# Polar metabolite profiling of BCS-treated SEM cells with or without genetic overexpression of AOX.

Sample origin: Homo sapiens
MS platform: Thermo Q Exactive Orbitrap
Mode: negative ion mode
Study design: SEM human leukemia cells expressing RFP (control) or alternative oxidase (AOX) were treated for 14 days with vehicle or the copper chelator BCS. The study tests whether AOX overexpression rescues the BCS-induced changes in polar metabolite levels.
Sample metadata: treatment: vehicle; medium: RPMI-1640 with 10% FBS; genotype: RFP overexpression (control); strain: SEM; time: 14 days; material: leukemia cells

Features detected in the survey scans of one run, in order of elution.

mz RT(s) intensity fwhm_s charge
150.997 202 1.3e5 13 -
186.965 202 1.2e5 6 -
130.023 202 1.0e5 10 -
887.860 202 9.4e4 6 1
291.160 202 8.8e4 7 -
151.963 203 8.0e5 36 -
367.971 203 4.1e5 30 -
165.997 203 2.6e5 56 -
179.003 203 1.9e5 16 -
672.909 203 1.5e5 16 -
108.995 203 1.0e5 7 -
288.015 203 9.6e4 9 -
129.030 203 9.2e4 6 -
234.158 203 7.3e4 10 -
574.921 203 6.6e4 7 -
552.934 205 4.1e5 12 1
135.030 205 5.1e5 22 -
448.920 205 3.5e5 21 -
161.009 205 3.1e5 19 -
149.000 205 3.0e5 7 -
427.172 205 2.5e5 4 -
878.867 205 1.8e5 10 -
71.014 205 1.7e5 18 -
81.046 205 1.2e5 93 -
307.212 205 1.1e5 12 -
146.025 205 7.8e4 6 -
216.933 206 4.1e5 31 -
462.901 206 3.3e5 34 1
392.986 206 2.7e5 26 -
398.995 206 1.4e5 6 -
584.909 206 1.2e5 12 -
137.997 206 1.0e5 6 -
263.954 206 7.6e4 3 -
257.239 206 7.2e4 4 -
152.971 208 1.1e6 47 -
156.966 208 3.7e5 12 -
184.952 208 3.5e5 12 -
152.984 208 3.4e5 10 -
220.019 208 3.4e5 6 -
426.976 208 3.3e5 7 -
